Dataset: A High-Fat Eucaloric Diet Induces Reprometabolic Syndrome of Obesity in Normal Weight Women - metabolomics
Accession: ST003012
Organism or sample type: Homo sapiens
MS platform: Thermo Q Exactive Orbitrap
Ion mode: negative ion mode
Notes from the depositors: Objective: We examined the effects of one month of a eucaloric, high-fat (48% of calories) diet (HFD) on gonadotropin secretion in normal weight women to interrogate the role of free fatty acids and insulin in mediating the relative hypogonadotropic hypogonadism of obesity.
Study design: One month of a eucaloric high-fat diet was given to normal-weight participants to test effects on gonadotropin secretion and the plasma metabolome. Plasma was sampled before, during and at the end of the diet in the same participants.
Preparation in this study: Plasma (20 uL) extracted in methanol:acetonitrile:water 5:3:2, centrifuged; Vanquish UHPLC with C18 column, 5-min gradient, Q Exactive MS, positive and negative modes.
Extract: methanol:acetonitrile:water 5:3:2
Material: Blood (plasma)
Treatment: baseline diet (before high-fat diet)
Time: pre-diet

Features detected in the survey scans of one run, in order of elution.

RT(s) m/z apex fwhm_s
101 200.889 6.3e4 4
101 229.059 5.7e4 5
101 262.904 5.2e4 3
101 118.929 4.8e4 4
101 184.925 4.6e4 3
101 246.929 4.1e4 4
101 346.865 3.4e4 2
101 340.881 3.4e4 3
101 300.860 2.8e4 2
101 306.865 2.6e4 2
101 99.027 2.3e4 4
101 348.875 2.3e4 2
101 374.852 2.1e4 2
101 320.884 1.9e4 2
101 238.846 1.5e4 2
101 302.925 1.2e4 2
101 234.924 1.9e5 6
101 250.898 1.9e5 4
101 76.987 1.5e5 10
101 302.912 7.0e4 6
101 216.898 5.9e4 3
101 222.903 5.5e4 4
101 232.925 5.2e4 12
101 192.957 4.6e4 9
101 180.939 3.7e4 4
101 248.940 3.2e4 6
101 274.917 3.1e4 6
101 264.914 3.0e4 4
101 294.875 2.9e4 3
101 179.941 2.6e4 4
101 252.896 2.5e4 4
101 314.917 2.4e4 4
101 106.013 2.2e4 6
101 358.878 2.0e4 2
101 306.834 2.0e4 3
101 102.961 1.9e4 3
101 362.863 1.7e4 2
101 120.926 1.7e4 2
101 408.868 1.7e4 2
101 111.007 1.4e4 2
101 268.878 1.3e4 2
102 145.097 2.9e5 10
102 256.920 1.1e5 7
102 200.923 1.1e5 8
102 257.066 7.3e4 5
102 116.958 5.7e4 5
102 284.886 4.0e4 3
102 290.891 3.7e4 3
102 166.936 3.6e4 6
102 324.907 3.3e4 6
102 325.053 2.9e4 4
102 183.138 2.9e4 2
102 268.912 2.7e4 4
102 290.860 2.0e4 3
102 194.936 1.9e4 2
102 288.875 1.9e4 3
102 258.917 1.4e4 2
102 261.075 1.5e5 2
102 307.080 1.2e5 2
102 195.102 1.2e5 2
102 277.049 1.1e5 2
102 206.929 8.8e4 7
102 167.107 8.7e4 3
102 211.097 7.7e4 2
102 323.054 7.4e4 2
102 150.946 6.4e4 8
102 345.036 6.4e4 2
102 119.041 5.0e4 2
102 88.987 4.6e4 9
102 200.129 4.3e4 3
102 255.088 4.2e4 2
102 329.062 3.9e4 2
102 160.948 2.9e4 3
102 279.048 2.2e4 2
102 142.025 2.0e4 4
102 138.019 1.5e4 3
103 261.135 8.6e4 2
103 270.935 2.5e4 7
103 116.079 2.1e4 4
103 110.974 1.9e4 4
103 188.071 3.6e5 1
103 159.102 1.5e5 2
103 229.144 8.2e4 5
103 337.143 4.9e4 2
103 130.086 2.7e4 3
103 316.886 2.3e4 4
103 211.060 2.1e4 2
104 149.060 2.6e5 2
104 246.075 1.6e5 2
104 172.928 4.8e4 7
104 170.056 3.7e4 7
104 117.029 3.0e4 12
104 214.939 2.4e4 4
104 309.080 2.2e4 5
104 300.912 1.9e4 3
104 272.901 1.9e4 3
104 225.070 3.5e5 1
104 214.145 2.8e5 2
104 232.059 1.4e5 2
104 73.039 3.7e4 13
104 96.959 3.5e4 2
104 73.015 2.4e4 19
104 171.102 2.9e5 4
104 241.092 1.7e5 8
104 262.621 1.0e5 1
104 245.139 9.5e4 1
104 321.148 9.1e4 2
104 169.086 7.2e4 2
104 210.913 7.2e4 8
104 219.077 4.3e4 2
104 160.938 4.3e4 4
104 215.129 3.4e4 4
104 193.926 3.1e4 6
104 131.045 2.5e4 8
104 92.973 2.3e4 6
104 175.072 1.9e4 6
105 225.064 3.0e5 2
105 287.044 2.2e5 2
105 299.071 2.1e5 2
105 241.038 1.3e5 2
105 129.029 1.1e5 13
105 293.052 9.9e4 2
105 127.112 8.3e4 2
105 126.030 8.1e4 7
105 315.182 7.4e4 1
105 541.267 7.2e4 2
105 227.129 7.1e4 4
105 116.049 6.9e4 1
105 309.026 6.7e4 2
105 265.057 5.3e4 1
105 182.056 4.4e4 6
105 339.058 4.4e4 1
105 204.079 4.1e4 1
105 96.019 3.7e4 12
105 136.014 2.8e4 3
105 213.113 2.7e4 3
105 107.024 3.0e5 7
105 125.034 2.8e5 8
105 243.160 1.9e5 4
105 140.045 1.7e5 6
105 131.081 1.7e5 8
105 152.046 1.6e5 7
105 119.024 1.1e5 5
105 154.061 1.1e5 9
105 166.061 1.1e5 5
105 138.030 1.1e5 6
105 101.034 8.4e4 9
105 110.023 8.2e4 12
105 112.039 8.1e4 16
105 185.074 7.2e4 2
105 141.029 7.0e4 9
105 247.137 6.9e4 2
105 135.030 5.9e4 6
105 84.019 4.9e4 7
105 126.018 4.3e4 6
105 85.039 4.1e4 7
105 117.066 3.9e4 8
105 172.051 3.8e4 5
105 164.071 3.8e4 4
105 165.041 3.7e4 5
105 237.080 3.6e4 2
105 156.041 3.6e4 7
105 155.107 3.5e4 2
105 162.030 3.4e4 5
105 190.062 3.0e4 4
105 207.942 2.9e4 7
105 163.952 2.6e4 6
105 139.061 2.4e4 4
105 207.051 2.1e4 4
105 263.628 3.6e5 2
105 111.019 2.2e5 8
105 228.160 2.2e5 2
105 121.039 2.0e5 6
105 108.019 1.9e5 8
105 241.145 1.6e5 5
105 100.003 1.1e5 21
105 385.170 1.0e5 2
105 155.045 9.3e4 7
105 116.923 7.7e4 4
105 137.046 6.3e4 5
105 169.061 6.3e4 7
105 127.014 5.9e4 12
105 243.909 5.6e4 6
105 120.019 5.2e4 12
105 168.041 4.5e4 7
105 153.030 4.2e4 7
105 90.008 4.0e4 4
105 167.057 3.4e4 5
105 167.045 3.3e4 5
105 128.045 3.1e4 11
105 117.019 3.1e4 3
105 243.124 2.8e4 3
105 221.958 2.7e4 6
105 132.019 2.6e4 5
105 112.014 2.4e4 7
105 209.068 2.3e4 4
106 179.057 2.8e5 2
106 383.154 1.7e5 2
106 174.954 1.1e5 9
106 183.102 6.8e4 3
106 235.064 6.1e4 3
106 195.085 6.0e4 6
106 201.113 5.1e4 2
106 124.039 3.6e4 7
106 269.140 3.5e4 2
106 249.080 3.2e4 2
106 137.054 3.2e4 6
106 209.118 3.2e4 2
106 159.113 2.8e4 6
106 171.048 2.6e5 4
106 154.946 1.9e5 9
106 218.950 1.4e5 10
106 343.995 1.2e5 13
106 261.153 1.1e5 2
106 150.030 8.3e4 6
106 156.954 7.3e4 6
106 272.884 7.2e4 5
106 205.073 5.7e4 10
106 204.913 4.5e4 7
106 153.066 4.3e4 8
106 149.035 4.3e4 5
106 154.883 3.9e4 9
106 192.077 3.9e4 7
106 194.057 3.6e4 6
106 132.899 2.9e4 3
106 126.904 2.8e4 7
106 206.944 2.7e4 6
106 140.034 2.6e4 8
106 234.976 2.3e4 6
106 232.084 2.3e4 2
107 141.091 2.5e5 4
107 413.201 1.7e5 2
107 95.979 1.7e5 8
107 176.983 1.6e5 10
107 184.949 1.3e5 7
107 218.963 1.2e5 16
107 132.922 1.2e5 15
107 206.898 1.2e5 8
107 194.940 9.8e4 7
107 263.129 8.2e4 2
107 240.161 8.0e4 2
107 141.985 7.3e4 20
107 237.062 7.0e4 3
107 222.872 6.9e4 10
107 319.195 6.6e4 1
107 94.028 6.1e4 5
107 157.061 5.5e4 10
107 151.062 5.3e4 7
107 191.057 5.2e4 7
107 67.029 5.0e4 10
107 152.938 5.0e4 8
107 197.118 4.3e4 5
107 79.029 4.2e4 8
107 178.962 4.2e4 6
107 194.876 3.8e4 7
107 66.008 3.3e4 6
107 136.990 3.3e4 3
107 253.145 3.2e4 4
107 188.939 3.1e4 3
107 137.071 3.0e4 4
107 259.155 2.9e4 3
107 207.088 2.8e4 3
107 169.123 2.7e4 3
107 232.965 2.7e4 7
107 89.013 2.7e4 5
107 278.901 2.6e4 7
107 298.943 2.5e5 1
107 76.969 2.3e5 6
107 115.919 2.1e5 9
107 72.008 1.8e5 29
107 255.631 1.6e5 2
107 240.945 1.6e5 9
107 155.143 1.4e5 2
107 100.984 1.3e5 8
107 98.035 1.0e5 5
107 275.169 1.0e5 2
107 511.292 7.8e4 1
107 253.057 7.3e4 3
107 415.217 6.8e4 2
107 163.967 6.7e4 9
107 96.968 6.5e4 11
107 81.044 6.4e4 5
107 156.000 5.5e4 24
107 371.190 5.0e4 1
107 168.077 4.9e4 8
107 113.071 4.4e4 6
107 197.154 4.3e4 3
107 188.057 3.9e4 4
107 126.055 3.7e4 7
107 150.962 3.5e4 5
107 98.043 3.3e4 6
107 156.077 3.3e4 5
107 96.983 2.9e4 3
107 168.972 2.7e4 6
107 156.004 2.2e4 3
107 493.245 3.4e5 2
107 199.134 3.2e5 6
107 173.957 1.7e5 9
107 246.905 1.5e5 1
107 244.908 1.4e5 1
107 138.909 1.4e5 7
107 96.976 1.2e5 10
107 190.954 9.9e4 9
107 87.019 9.2e4 24
107 112.050 8.1e4 21
107 333.211 8.0e4 1
107 283.192 7.8e4 3
107 299.063 7.7e4 3
107 125.071 7.3e4 5
107 178.902 6.9e4 6
107 211.134 6.6e4 4
107 255.160 5.9e4 5
107 235.046 5.2e4 3
107 232.979 4.8e4 8
107 183.138 4.6e4 3
107 112.003 4.0e4 9
107 313.079 3.7e4 3
107 112.998 3.6e4 9
107 145.923 3.1e4 4
108 167.019 1.1e5 3
108 437.162 8.6e4 1
108 254.961 4.6e4 8
108 171.077 4.0e4 5
108 213.149 2.1e5 3
108 213.025 1.6e5 3
108 156.920 1.4e5 6
108 215.165 1.3e5 2
108 227.041 1.2e5 4
108 595.290 1.1e5 2
108 289.185 1.0e5 1
108 362.970 9.4e4 1
108 297.141 8.8e4 2
108 148.039 7.0e4 1
108 230.955 6.3e4 11
108 255.073 4.5e4 2
108 269.176 3.2e4 3
108 200.910 3.0e4 3
108 160.935 2.8e4 4
108 169.159 1.4e5 2
108 269.132 1.3e5 2
108 282.208 1.1e5 2
108 159.084 1.1e5 4
108 495.297 7.9e4 2
108 347.226 5.6e4 1
108 249.153 5.2e4 1
108 211.170 3.9e4 2
109 395.190 1.3e5 2
109 448.308 2.3e5 2
109 447.135 1.8e5 2
109 229.181 1.2e5 2
109 303.200 7.1e4 2
109 257.176 6.3e4 5
109 219.088 4.9e4 5
109 243.067 4.0e4 3
109 212.094 3.4e4 3
109 150.066 3.3e5 9
109 227.165 1.6e5 3
109 221.085 1.4e5 6
109 412.967 1.3e5 2
109 338.660 1.3e5 2
109 241.181 1.2e5 4
109 348.001 7.7e4 12
109 187.062 7.5e4 2
109 172.062 7.5e4 9
109 197.191 7.1e4 3
109 158.118 5.4e4 3
109 248.080 4.9e4 3
109 180.077 4.7e4 8
109 214.073 3.8e4 5
109 184.062 3.7e4 4
110 157.068 3.4e5 5
110 201.149 3.2e5 3
110 171.138 2.6e5 3
110 624.316 2.1e5 2
110 177.095 2.0e5 3
110 93.000 1.6e5 18
110 235.101 1.4e5 5
110 161.063 1.3e5 4
110 237.116 1.2e5 4
110 287.063 9.7e4 4
110 256.847 8.6e4 7
110 311.654 6.9e4 2
110 176.082 6.4e4 5
110 202.073 6.1e4 6
110 328.162 5.4e4 2
110 216.089 5.4e4 4
110 142.982 5.1e4 13
110 217.853 5.1e4 8
110 217.062 4.1e4 2
110 211.097 4.0e4 3
110 92.032 3.9e4 8
110 301.078 3.3e4 4
110 241.057 1.4e5 3
110 243.197 1.1e5 3
110 118.917 9.6e4 5
110 451.248 9.2e4 3
110 85.028 9.0e4 16
110 277.034 8.5e4 4
110 190.050 5.4e4 2
110 435.992 4.7e4 4
